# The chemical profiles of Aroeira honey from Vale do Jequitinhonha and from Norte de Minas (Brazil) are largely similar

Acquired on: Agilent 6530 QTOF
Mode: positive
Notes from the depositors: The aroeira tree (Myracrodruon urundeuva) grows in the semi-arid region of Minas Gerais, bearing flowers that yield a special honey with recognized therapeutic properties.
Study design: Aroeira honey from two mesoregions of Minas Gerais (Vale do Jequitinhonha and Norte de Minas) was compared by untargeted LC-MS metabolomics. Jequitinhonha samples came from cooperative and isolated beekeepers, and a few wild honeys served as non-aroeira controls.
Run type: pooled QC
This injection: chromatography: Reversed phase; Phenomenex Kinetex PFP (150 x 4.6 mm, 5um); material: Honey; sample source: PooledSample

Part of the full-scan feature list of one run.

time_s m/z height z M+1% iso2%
222 315.089 1.2e3 - - -
223 241.943 2.2e3 - - -
223 445.797 2.2e3 - - -
223 149.062 1.3e3 - - -
223 152.983 1.7e3 - - -
223 105.035 1.1e3 - - -
224 130.050 3.9e3 - - -
224 137.046 3.3e3 - - -
224 122.967 1.6e3 - - -
224 158.117 1.2e3 - - -
224 110.070 1.5e3 - - -
225 353.305 1.3e3 - - -
225 196.951 1.1e3 - - -
225 134.942 1.1e3 - - -
225 158.996 1.1e3 - - -
226 315.156 1.3e3 - - -
226 311.139 1.9e3 - - -
226 111.046 1.2e3 - - -
226 226.071 1.2e3 - - -
226 154.977 1.2e3 - - -
227 128.071 1.8e3 - - -
228 175.919 1.4e3 - - -
228 109.944 1.5e3 - - -
228 204.054 1.1e3 - - -
229 382.148 1.9e3 - - -
229 244.119 1.5e3 - - -
231 170.997 2.0e3 - - -
232 152.070 1.6e3 - - -
232 329.175 1.1e3 - - -
233 110.071 1.7e3 - - -
233 250.088 1.1e3 - - -
233 140.986 1.4e3 - - -
234 122.055 1.3e3 - - -
234 169.008 1.1e3 - - -
235 122.097 2.4e3 - - -
235 301.190 1.1e3 - - -
235 113.035 3.6e3 - - -
236 121.030 2.7e3 - - -
236 167.997 1.3e3 - - -
236 149.055 1.4e3 - - -
237 102.128 1.2e3 - - -
237 234.909 1.1e3 - - -
237 106.066 4.1e3 - - -
237 329.171 1.7e3 - - -
237 122.052 1.1e3 - - -
237 109.101 1.1e3 - - -
238 175.920 1.9e3 - - -
238 234.906 1.2e3 - - -
238 347.100 1.1e3 - - -
239 137.046 3.5e3 - - -
240 338.343 1.3e3 - - -
240 312.232 1.1e3 - - -
241 166.961 1.3e3 - - -
241 154.976 1.1e3 - - -
242 220.924 1.1e3 - - -
243 149.062 1.3e3 - - -
243 132.102 1.2e3 - - -
244 188.881 1.2e3 - - -
245 122.967 1.9e3 - - -
245 124.963 1.1e3 - - -
245 204.058 1.1e3 - - -
246 100.933 1.7e3 - - -
246 151.031 1.0e3 - - -
246 407.115 1.1e3 - - -
247 223.064 1.2e3 - - -
248 244.942 2.2e3 - - -
249 152.903 3.2e3 - - -
249 157.008 1.3e3 - - -
250 198.932 1.2e3 - - -
250 215.140 1.2e3 - - -
250 113.964 2.2e3 - - -
250 170.996 1.8e3 - - -
250 106.973 1.6e3 - - -
250 141.959 1.0e3 - - -
251 113.035 3.1e3 - - -
251 112.956 1.1e3 - - -
252 329.171 1.6e3 - - -
252 109.944 1.5e3 - - -
252 125.070 1.2e3 - - -
252 113.001 1.1e3 - - -
252 142.994 1.6e3 - - -
253 156.981 3.8e3 - - -
253 236.148 1.5e3 - - -
253 337.044 1.2e3 - - -
255 157.009 1.6e3 - - -
255 130.992 1.1e3 - - -
255 168.950 1.3e3 - - -
255 441.298 1.1e3 - - -
255 243.938 1.1e3 - - -
256 273.095 2.5e3 - - -
256 441.803 1.1e3 - - -
256 138.964 3.3e3 - - -
257 254.957 1.3e3 - - -
257 122.056 1.3e3 - - -
257 240.943 2.9e3 - - -
258 134.893 2.4e3 - - -
258 127.074 1.1e3 - - -
259 217.108 1.1e3 - - -
260 315.157 1.9e3 1 21 -
260 233.138 1.3e3 - - -
